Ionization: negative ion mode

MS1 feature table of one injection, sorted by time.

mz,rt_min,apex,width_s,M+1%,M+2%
245.963,0.73,1.5e1,3,-,-
228.970,0.74,3.2e1,3,-,-
557.703,0.85,4.1e1,3,-,-
154.000,0.87,3.2e1,4,-,-
187.980,0.87,1.2e1,3,-,-
874.859,0.88,2.5e1,3,-,-
517.146,0.89,3.1e1,3,-,-
383.101,0.90,2.0e1,3,-,-
352.094,0.90,1.9e1,2,-,-
604.005,0.90,3.3e1,3,-,-
549.054,0.91,3.2e1,10,-,-
362.723,0.92,4.1e1,5,-,-
199.920,0.94,2.2e1,4,-,-
477.031,0.95,4.4e1,7,-,-
304.048,0.95,4.2e1,3,-,-
129.021,0.95,2.9e1,6,-,-
161.043,0.96,4.5e1,3,-,-
493.000,0.96,4.5e1,3,-,-
195.908,0.96,3.1e1,7,-,-
207.050,0.96,2.5e1,6,-,-
763.051,0.96,3.7e1,4,-,-
107.992,0.97,1.9e1,5,-,-
763.218,0.98,1.8e1,2,-,-
224.808,0.99,2.6e1,4,-,-
211.901,0.99,1.6e1,3,-,-
795.818,1.00,1.8e1,4,-,-
625.907,1.00,7.2e0,3,-,-
659.890,1.01,4.3e1,3,-,-
504.743,1.01,3.3e1,6,-,-
194.936,1.01,3.0e1,7,-,-
567.052,1.01,2.4e1,7,-,-
268.946,1.01,3.1e1,5,-,-
506.738,1.01,1.8e1,4,-,-
163.062,1.01,1.6e1,5,-,-
726.885,1.02,1.9e1,6,-,-
112.986,1.02,1.6e1,4,-,-
195.041,1.02,1.3e1,4,-,-
117.021,1.03,1.4e1,4,-,-
572.987,1.03,1.0e1,3,-,-
179.056,1.04,3.6e1,6,-,-
525.969,1.04,3.1e1,3,-,-
137.011,1.05,4.5e1,4,-,-
286.808,1.05,3.9e1,8,-,-
342.108,1.05,3.5e1,8,-,-
384.777,1.05,1.8e1,5,-,-
111.011,1.05,8.1e0,5,-,-
493.000,1.06,3.1e1,3,-,-
665.886,1.06,7.1e0,4,-,-
173.011,1.07,2.8e1,8,-,-
763.815,1.07,1.3e1,5,-,-
134.867,1.07,1.2e1,4,-,-
406.776,1.07,1.5e1,3,-,-
738.945,1.07,1.4e1,3,-,-
281.091,1.07,5.1e0,5,-,-
697.828,1.08,1.3e1,5,-,-
135.020,1.08,6.1e0,5,-,-
230.856,1.09,1.2e1,8,-,-
421.874,1.09,8.1e0,4,-,-
167.895,1.10,8.3e0,6,-,-
137.013,1.12,3.0e1,5,-,-
431.818,1.12,5.1e0,3,-,-
134.916,1.13,7.5e0,5,-,-
601.145,1.14,3.9e1,5,-,-
525.963,1.14,2.6e1,3,-,-
578.996,1.14,7.1e0,3,-,-
101.024,1.14,6.1e0,4,-,-
815.045,1.16,3.0e1,5,-,-
134.019,1.16,1.3e1,4,-,-
338.074,1.18,2.0e1,4,-,-
332.021,1.18,1.2e1,3,-,-
404.030,1.18,9.1e0,4,-,-
128.036,1.18,2.0e1,13,-,-
308.076,1.18,2.0e1,4,-,-
247.843,1.18,1.4e1,4,-,-
296.903,1.18,5.1e0,6,-,-
566.057,1.19,2.5e1,3,-,-
173.011,1.19,2.0e1,6,-,-
189.000,1.19,1.5e1,6,-,-
563.892,1.19,8.1e0,4,-,-
488.981,1.20,1.2e1,4,-,-
618.968,1.20,1.0e1,3,-,-
254.077,1.21,3.4e1,9,-,-
815.031,1.21,2.8e1,6,-,-
160.008,1.21,1.4e1,3,-,-
426.009,1.21,1.1e1,6,-,-
152.897,1.22,2.8e1,13,-,-
323.896,1.22,2.0e1,5,-,-
323.024,1.22,2.0e1,4,-,-
354.074,1.22,6.2e0,4,-,-
346.030,1.23,2.0e1,3,-,-
179.050,1.23,1.6e1,7,-,-
129.018,1.23,1.3e1,10,-,-
363.018,1.23,7.1e0,5,-,-
621.021,1.23,5.3e0,6,-,-
142.998,1.23,4.1e1,6,-,-
456.954,1.23,2.1e1,6,-,-
401.953,1.23,1.4e1,3,-,-
145.012,1.23,1.1e1,7,-,-
361.015,1.24,4.2e1,4,-,-
112.991,1.24,1.4e1,7,-,-
